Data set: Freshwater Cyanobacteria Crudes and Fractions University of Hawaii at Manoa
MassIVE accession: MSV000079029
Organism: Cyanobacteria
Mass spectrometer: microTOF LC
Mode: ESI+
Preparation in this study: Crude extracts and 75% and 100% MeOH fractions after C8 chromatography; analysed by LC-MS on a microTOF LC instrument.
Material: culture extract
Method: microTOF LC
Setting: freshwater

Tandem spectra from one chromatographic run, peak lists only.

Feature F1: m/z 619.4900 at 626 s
M/Z | height [%]
254.9157 | 17
331.9495 | 18
393.9710 | 9
394.9607 | 9
411.9764 | 10
415.9884 | 9
457.9731 | 9
475.9856 | 10
477.9892 | 19
540.0005 | 52
558.0148 | 9
616.5215 | 10
617.4709 | 10
619.4835 | 100

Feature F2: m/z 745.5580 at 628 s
M/Z | height [%]
154.0594 | 2
283.2641 | 2
284.2627 | 3
436.1137 | 2
447.3001 | 2
530.5253 | 2
653.9323 | 2
669.7244 | 2
727.6620 | 2
732.1871 | 2
741.5658 | 3
742.6240 | 3
743.5803 | 7
745.5599 | 100

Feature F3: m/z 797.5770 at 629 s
M/Z | height [%]
150.1263 | 5
313.2737 | 6
314.2780 | 4
331.2864 | 4
453.0888 | 4
497.3044 | 24
498.3188 | 5
535.2930 | 6
557.3431 | 5
624.9994 | 4
699.0057 | 4
794.5602 | 4
795.7643 | 5
797.5752 | 100

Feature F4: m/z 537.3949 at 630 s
M/Z | height [%]
229.0833 | 8
251.1842 | 5
264.2717 | 5
282.2820 | 10
283.2818 | 6
299.2986 | 7
311.3272 | 5
318.7834 | 8
334.1467 | 6
341.0216 | 8
463.3088 | 10
518.4523 | 8
534.3201 | 5
537.3909 | 100

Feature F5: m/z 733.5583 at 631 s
M/Z | height [%]
213.1429 | 4
245.9983 | 5
304.3040 | 5
314.2697 | 5
420.3770 | 5
461.2666 | 5
535.3963 | 6
621.4443 | 12
622.4045 | 7
643.4928 | 5
673.6010 | 5
729.6156 | 6
731.6043 | 6
733.5646 | 100

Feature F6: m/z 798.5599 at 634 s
M/Z | height [%]
119.0418 | 7
136.0627 | 9
136.1186 | 100
137.1177 | 10
355.3058 | 7
384.1410 | 9
439.2044 | 13
495.2622 | 14
497.3117 | 18
514.3818 | 8
551.3575 | 6
607.3947 | 19
795.2626 | 11
795.5728 | 14

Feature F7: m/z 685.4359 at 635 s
M/Z | height [%]
175.1311 | 1
305.1942 | 1
367.2397 | 1
495.2764 | 1
515.4666 | 1
566.1057 | 1
584.2980 | 1
594.2012 | 1
626.6063 | 1
647.8337 | 1
663.4539 | 1
683.4199 | 1
683.5591 | 1
685.4354 | 100

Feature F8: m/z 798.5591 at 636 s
M/Z | height [%]
136.1154 | 100
137.1154 | 29
177.0936 | 14
326.1780 | 14
391.2701 | 22
439.2000 | 13
539.3713 | 13
607.3747 | 11
614.3835 | 12
663.4462 | 15
664.4462 | 16
794.9880 | 13
795.6642 | 15
796.6105 | 12

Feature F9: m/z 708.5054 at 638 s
M/Z | height [%]
190.1430 | 19
383.1354 | 22
439.2029 | 20
441.2806 | 20
495.2653 | 100
496.2567 | 26
551.3256 | 29
552.3226 | 26
560.8398 | 20
607.3854 | 70
608.3859 | 56
657.0822 | 21
663.4584 | 86
664.4593 | 35

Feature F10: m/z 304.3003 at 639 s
M/Z | height [%]
212.2445 | 32
261.0381 | 21
284.0371 | 16
287.1503 | 23
304.2974 | 100

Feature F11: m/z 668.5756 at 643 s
M/Z | height [%]
135.1149 | 11
148.1129 | 14
150.1306 | 100
151.1331 | 33
233.2312 | 11
237.0040 | 19
401.2564 | 10
461.4309 | 10
551.5287 | 21
626.6259 | 12
664.4887 | 11
664.6202 | 20
665.5683 | 34
666.5765 | 17

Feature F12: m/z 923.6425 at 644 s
M/Z | height [%]
309.2275 | 3
383.2669 | 3
401.3841 | 3
446.3838 | 3
624.2188 | 3
667.4084 | 9
668.4053 | 3
735.5513 | 9
736.5436 | 3
877.6417 | 3
906.6576 | 4
919.6776 | 3
920.0969 | 3
923.6401 | 100

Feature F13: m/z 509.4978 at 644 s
M/Z | height [%]
253.2666 | 27
254.2502 | 100
255.2491 | 24
256.2609 | 5
271.2798 | 24
274.9683 | 8
281.2937 | 31
282.2805 | 86
283.2881 | 19
299.3033 | 20
300.3111 | 13
330.2198 | 5
475.2255 | 5
506.4940 | 6

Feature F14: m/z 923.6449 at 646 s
M/Z | height [%]
343.2737 | 11
359.0283 | 9
383.0173 | 12
383.2794 | 9
623.1792 | 9
625.1588 | 23
666.3962 | 10
667.3944 | 13
701.4684 | 13
717.7527 | 11
735.5560 | 21
742.9030 | 9
850.7144 | 9
923.6390 | 100

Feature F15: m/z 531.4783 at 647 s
M/Z | height [%]
381.3474 | 3
416.0620 | 4
432.2352 | 2
482.8291 | 4
513.4424 | 3
514.8445 | 5
515.5245 | 2
527.0804 | 2
528.4277 | 2
528.5511 | 2
529.3953 | 7
529.6740 | 3
529.8354 | 2
531.4832 | 100

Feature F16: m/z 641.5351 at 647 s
M/Z | height [%]
255.1499 | 11
310.3158 | 12
311.3159 | 9
410.3606 | 11
415.3472 | 11
546.3816 | 9
558.5325 | 8
584.4675 | 8
599.4024 | 8
638.5115 | 8
638.6771 | 8
639.4068 | 12
639.5101 | 8
641.5300 | 100

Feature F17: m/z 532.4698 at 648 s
M/Z | height [%]
150.1289 | 5
151.0676 | 6
274.2183 | 3
290.2371 | 4
327.8264 | 5
331.1704 | 3
359.2095 | 3
461.3351 | 4
486.3231 | 4
490.2954 | 3
529.4005 | 6
529.6593 | 4
530.5035 | 4
532.4731 | 100

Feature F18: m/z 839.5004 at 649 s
M/Z | height [%]
150.1289 | 6
318.1463 | 8
319.2387 | 6
329.0278 | 6
383.1920 | 12
498.3073 | 6
557.4183 | 7
583.2546 | 15
751.6855 | 6
753.5421 | 31
754.5496 | 9
836.5835 | 7
837.6479 | 13
839.4974 | 100

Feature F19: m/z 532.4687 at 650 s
M/Z | height [%]
255.2415 | 5
282.2779 | 5
292.2496 | 4
313.7953 | 4
320.1391 | 5
336.7970 | 4
363.1710 | 6
383.2544 | 5
441.8298 | 4
469.2965 | 6
481.3735 | 4
529.4009 | 8
530.4851 | 9
532.4711 | 100

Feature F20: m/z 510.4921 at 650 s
M/Z | height [%]
250.1548 | 15
252.2461 | 19
253.2595 | 22
254.2500 | 72
268.2662 | 49
271.2707 | 16
281.2935 | 14
282.2834 | 100
289.1413 | 14
299.3040 | 13
300.3219 | 15
346.3631 | 19
507.4114 | 16
508.5144 | 18

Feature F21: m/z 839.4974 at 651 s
M/Z | height [%]
182.0908 | 6
216.1687 | 6
270.9846 | 11
313.1181 | 7
395.2774 | 6
497.2969 | 9
583.2570 | 35
584.2526 | 12
753.5420 | 6
755.5392 | 8
836.8455 | 7
837.5244 | 9
837.7271 | 8
839.4912 | 100

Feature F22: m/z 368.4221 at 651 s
M/Z | height [%]
225.1830 | 9
284.2950 | 6
285.9016 | 9
313.8969 | 10
321.9222 | 9
323.9255 | 18
324.3186 | 11
331.9096 | 6
333.9254 | 8
341.9051 | 13
343.9117 | 5
344.9686 | 6
366.3241 | 12
368.4244 | 100

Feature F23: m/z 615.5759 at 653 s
M/Z | height [%]
224.1606 | 16
283.2597 | 15
284.2735 | 32
311.3047 | 15
332.2617 | 16
359.9469 | 14
430.3950 | 14
523.3698 | 15
543.5096 | 13
557.9903 | 16
579.1935 | 18
612.5606 | 15
613.5377 | 34
615.5692 | 100

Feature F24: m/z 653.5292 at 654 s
M/Z | height [%]
256.2405 | 21
280.2574 | 14
311.2935 | 14
313.2873 | 13
325.1887 | 14
364.3260 | 15
401.7034 | 18
439.0205 | 12
468.3994 | 17
494.3689 | 15
604.3912 | 15
650.5461 | 11
651.5455 | 34
653.5308 | 100

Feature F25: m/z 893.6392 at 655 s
M/Z | height [%]
276.1958 | 25
313.2787 | 25
374.9760 | 25
439.1541 | 31
497.2950 | 42
501.3382 | 29
521.3257 | 28
550.3522 | 31
573.5159 | 31
735.5372 | 25
777.5574 | 98
778.5535 | 100
891.6675 | 42
893.6414 | 84

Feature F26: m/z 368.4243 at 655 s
M/Z | height [%]
225.1734 | 5
287.8961 | 4
313.9082 | 12
315.9104 | 7
321.9203 | 22
323.9140 | 4
324.3386 | 5
327.0766 | 8
331.9077 | 6
342.9077 | 4
343.9236 | 8
354.9214 | 9
366.3363 | 4
368.4273 | 100

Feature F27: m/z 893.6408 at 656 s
M/Z | height [%]
150.1289 | 27
392.9868 | 28
442.2587 | 26
482.3110 | 22
497.3192 | 38
643.5736 | 25
697.5233 | 24
764.8151 | 26
777.5580 | 100
778.5428 | 45
889.6661 | 25
890.6402 | 37
890.6890 | 29
893.6315 | 46

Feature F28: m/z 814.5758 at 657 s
M/Z | height [%]
150.1297 | 52
251.1640 | 9
265.1428 | 9
353.2635 | 13
419.3320 | 9
436.3400 | 8
591.4974 | 21
592.5030 | 13
758.6223 | 10
810.6346 | 9
811.6749 | 36
812.4488 | 12
812.6707 | 20
814.5695 | 100

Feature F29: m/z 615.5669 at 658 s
M/Z | height [%]
150.1289 | 15
245.1691 | 10
283.2622 | 18
284.2735 | 10
331.2247 | 11
335.2196 | 12
368.3155 | 11
492.5847 | 13
519.3671 | 12
595.6005 | 12
599.4648 | 12
612.6230 | 11
613.5858 | 21
615.5660 | 100

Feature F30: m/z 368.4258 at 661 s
M/Z | height [%]
285.9044 | 17
287.9033 | 17
296.8224 | 9
315.9217 | 9
321.9323 | 7
323.9123 | 14
331.9141 | 18
333.9021 | 8
341.9168 | 11
343.9117 | 9
344.9418 | 16
346.9209 | 6
356.9177 | 9
368.4280 | 100

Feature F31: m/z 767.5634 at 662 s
M/Z | height [%]
244.0924 | 3
313.2743 | 8
343.2029 | 3
371.3802 | 2
497.3069 | 18
498.3061 | 5
511.3231 | 9
512.3197 | 3
669.8893 | 4
764.6917 | 3
764.9892 | 4
765.5848 | 3
766.0298 | 3
767.5654 | 100

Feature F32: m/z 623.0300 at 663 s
M/Z | height [%]
287.9527 | 20
289.9366 | 23
311.2935 | 38
331.9528 | 33
340.3592 | 20
352.9521 | 18
415.9740 | 32
475.9951 | 22
478.0003 | 19
540.0021 | 100
558.0105 | 33
619.4960 | 18
621.4133 | 89
623.0305 | 98

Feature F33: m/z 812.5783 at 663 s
M/Z | height [%]
135.1075 | 24
150.1308 | 100
313.2760 | 16
331.3444 | 19
334.0186 | 17
592.8345 | 31
595.3827 | 16
599.5272 | 19
607.3253 | 17
639.5855 | 27
774.8256 | 27
779.6790 | 16
808.6299 | 18
809.5699 | 22

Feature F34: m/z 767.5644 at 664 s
M/Z | height [%]
313.2738 | 3
319.1818 | 2
497.3108 | 10
498.3058 | 7
499.3055 | 2
511.3264 | 7
512.3236 | 2
513.3070 | 2
711.6201 | 2
764.5752 | 2
765.4763 | 2
765.6022 | 3
765.8845 | 2
767.5647 | 100

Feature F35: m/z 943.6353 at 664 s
M/Z | height [%]
251.1236 | 7
267.1395 | 10
305.2498 | 7
334.2283 | 8
402.1635 | 12
525.3328 | 8
629.4855 | 7
659.3538 | 18
687.3881 | 18
768.7691 | 10
940.1740 | 8
941.6470 | 15
941.7745 | 19
943.6349 | 100

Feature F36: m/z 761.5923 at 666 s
M/Z | height [%]
167.1101 | 8
237.1610 | 9
299.1331 | 9
313.2873 | 8
337.2288 | 9
424.7010 | 7
460.3498 | 7
487.3358 | 7
699.6256 | 15
756.6046 | 14
757.6080 | 17
758.5909 | 10
759.6490 | 29
761.5926 | 100

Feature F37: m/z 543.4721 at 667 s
M/Z | height [%]
177.0936 | 43
224.1415 | 57
251.1438 | 64
268.3076 | 36
283.2748 | 47
287.2367 | 100
289.2388 | 43
327.1573 | 38
338.2257 | 47
404.2242 | 68
436.2068 | 40
499.2993 | 40
519.4106 | 57
541.4014 | 45

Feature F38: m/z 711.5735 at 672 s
M/Z | height [%]
277.1713 | 4
284.2627 | 3
309.3396 | 3
322.2984 | 4
365.2147 | 3
403.2764 | 3
426.2788 | 3
466.4011 | 4
588.4503 | 3
664.6312 | 4
696.6145 | 3
708.6321 | 6
709.5736 | 15
711.5749 | 100

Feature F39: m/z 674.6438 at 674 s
M/Z | height [%]
287.2715 | 23
293.2857 | 15
305.2887 | 23
350.3463 | 17
352.3082 | 13
373.3531 | 17
543.5988 | 13
569.5671 | 25
570.5822 | 24
587.5775 | 36
670.5753 | 13
671.6119 | 19
672.5826 | 16
674.6382 | 100

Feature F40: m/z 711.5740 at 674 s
M/Z | height [%]
189.1159 | 4
308.2866 | 6
318.2259 | 7
353.3499 | 4
365.3365 | 5
415.3602 | 4
446.3568 | 4
538.2467 | 5
640.3111 | 6
692.4315 | 4
708.6180 | 9
709.1503 | 6
709.5592 | 41
711.5760 | 100

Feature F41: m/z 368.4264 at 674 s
M/Z | height [%]
211.1282 | 9
282.2029 | 9
285.9026 | 16
287.8853 | 10
290.7911 | 11
321.9094 | 11
323.9140 | 15
324.3271 | 16
326.1550 | 6
329.1434 | 11
331.9276 | 18
344.9409 | 9
354.9214 | 8
368.4211 | 100

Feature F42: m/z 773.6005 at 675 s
M/Z | height [%]
287.1287 | 21
317.2033 | 17
377.2382 | 18
459.2972 | 15
460.3771 | 22
531.4065 | 16
573.4885 | 37
588.4039 | 17
712.5874 | 18
720.3508 | 16
769.6503 | 26
770.6256 | 17
771.6502 | 45
773.5997 | 100

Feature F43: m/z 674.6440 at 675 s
M/Z | height [%]
193.1963 | 12
269.0181 | 14
287.2583 | 13
289.2930 | 14
302.2946 | 12
396.3553 | 12
541.5645 | 16
569.5676 | 41
570.5815 | 30
587.5834 | 33
588.5760 | 26
671.6017 | 13
672.6158 | 35
674.6384 | 100

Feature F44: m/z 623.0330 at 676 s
M/Z | height [%]
212.9195 | 29
243.9430 | 17
287.9502 | 21
311.3101 | 17
393.9671 | 32
413.9699 | 29
475.9857 | 42
477.9913 | 36
540.0021 | 70
558.0227 | 40
602.0271 | 21
619.4993 | 24
621.4067 | 38
623.0330 | 100

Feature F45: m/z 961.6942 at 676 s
M/Z | height [%]
195.1148 | 8
198.0911 | 7
497.3085 | 19
498.3067 | 10
672.7797 | 6
693.4047 | 7
705.7294 | 8
727.6060 | 7
880.5333 | 9
958.1367 | 8
958.3692 | 10
958.7288 | 7
958.9854 | 7
961.6921 | 100

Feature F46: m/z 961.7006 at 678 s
M/Z | height [%]
239.2368 | 9
270.1379 | 8
476.2822 | 11
493.3772 | 9
497.3070 | 46
604.3598 | 9
648.4504 | 10
694.4196 | 11
789.4797 | 9
833.9713 | 15
907.0222 | 9
958.1367 | 9
959.6730 | 11
961.6935 | 100

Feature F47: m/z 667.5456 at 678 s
M/Z | height [%]
226.1597 | 3
311.2865 | 4
324.3042 | 4
340.3510 | 4
366.2956 | 5
368.1564 | 4
374.2973 | 3
383.1421 | 5
471.4117 | 4
491.2556 | 4
520.6899 | 4
648.6096 | 4
665.4654 | 11
667.5486 | 100

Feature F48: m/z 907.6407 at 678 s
M/Z | height [%]
204.0475 | 55
231.1332 | 69
329.0509 | 53
393.3913 | 53
497.2929 | 100
547.3654 | 57
778.5207 | 57
819.6195 | 82
839.4974 | 65
841.4619 | 57
903.6976 | 65
904.7295 | 88
905.5840 | 59
905.7133 | 55

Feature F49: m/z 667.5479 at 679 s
M/Z | height [%]
271.1971 | 3
283.0710 | 4
284.2734 | 3
369.1601 | 3
372.2406 | 3
374.2900 | 2
397.2061 | 2
453.7132 | 2
499.8691 | 3
540.3488 | 3
629.5916 | 3
664.4626 | 5
665.5164 | 7
667.5476 | 100

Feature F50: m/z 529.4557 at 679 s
M/Z | height [%]
237.1316 | 5
252.0639 | 6
258.2136 | 12
263.9919 | 13
278.7973 | 6
282.8137 | 7
299.1111 | 7
319.8084 | 6
355.7264 | 13
377.8080 | 9
448.9463 | 7
512.1288 | 6
527.3146 | 8
529.4539 | 100

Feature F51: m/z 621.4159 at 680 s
M/Z | height [%]
327.9649 | 16
331.9713 | 16
379.1917 | 22
381.2354 | 13
393.9675 | 23
413.9755 | 17
415.9657 | 15
455.9875 | 14
475.9904 | 13
540.0057 | 84
558.0100 | 28
612.7097 | 15
618.4823 | 14
621.4174 | 100

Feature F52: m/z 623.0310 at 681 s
M/Z | height [%]
237.2494 | 12
267.9492 | 13
272.9320 | 12
287.9502 | 14
340.3549 | 14
413.9787 | 10
455.9914 | 21
477.9885 | 32
540.0044 | 54
558.0186 | 25
607.4038 | 10
620.4305 | 34
621.4155 | 100
623.0324 | 72

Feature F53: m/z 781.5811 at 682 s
M/Z | height [%]
188.0917 | 7
228.0906 | 9
336.2942 | 7
341.3159 | 9
361.2057 | 7
455.2216 | 7
468.3579 | 12
613.4758 | 14
707.4653 | 7
777.6425 | 16
778.6517 | 10
778.9299 | 12
779.5446 | 15
781.5883 | 100

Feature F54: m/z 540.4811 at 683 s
M/Z | height [%]
150.1367 | 7
160.1310 | 7
264.2613 | 6
282.2771 | 11
298.8796 | 7
319.0679 | 6
332.2036 | 6
363.1831 | 7
372.1914 | 6
498.2742 | 5
524.4495 | 6
536.5178 | 7
538.5494 | 7
540.4810 | 100

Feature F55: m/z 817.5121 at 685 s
M/Z | height [%]
243.1074 | 23
248.1625 | 25
353.2606 | 26
373.3730 | 26
478.3572 | 24
579.2831 | 34
591.4881 | 100
592.4992 | 45
755.6635 | 25
813.6488 | 45
814.4630 | 23
814.7052 | 26
815.6422 | 36
817.5102 | 60

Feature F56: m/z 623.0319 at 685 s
M/Z | height [%]
245.9383 | 33
353.9409 | 23
379.2011 | 35
393.9867 | 21
411.9633 | 21
413.9860 | 45
415.9699 | 19
475.9977 | 22
477.9866 | 23
540.0092 | 41
558.0272 | 43
620.4105 | 40
621.4114 | 100
623.0298 | 66

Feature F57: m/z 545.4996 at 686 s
M/Z | height [%]
281.2293 | 12
283.1675 | 14
362.1270 | 19
431.3741 | 13
451.5162 | 13
457.2367 | 12
487.2654 | 10
503.4957 | 10
504.3273 | 24
506.3174 | 13
511.3790 | 14
542.4981 | 12
543.5108 | 23
545.4955 | 100

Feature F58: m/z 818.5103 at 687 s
M/Z | height [%]
223.0644 | 13
264.2406 | 11
335.1495 | 12
414.3474 | 15
512.3452 | 12
579.2737 | 20
591.4943 | 100
592.5079 | 33
593.5543 | 14
806.8040 | 18
814.6583 | 27
815.6560 | 25
816.6194 | 29
818.5182 | 23

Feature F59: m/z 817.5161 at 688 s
M/Z | height [%]
150.1247 | 13
350.1221 | 16
430.3553 | 14
579.2745 | 15
591.4922 | 100
592.4982 | 44
593.4958 | 12
766.5790 | 16
799.9022 | 13
813.6501 | 23
814.6468 | 28
815.0394 | 12
815.6652 | 16
815.7039 | 21

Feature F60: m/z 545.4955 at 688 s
M/Z | height [%]
150.1367 | 8
309.6985 | 13
341.2688 | 9
392.2289 | 8
393.2143 | 10
460.8286 | 6
504.3248 | 14
505.3282 | 13
506.3031 | 15
542.4824 | 9
542.6089 | 11
543.4263 | 8
543.5314 | 17
545.5015 | 100
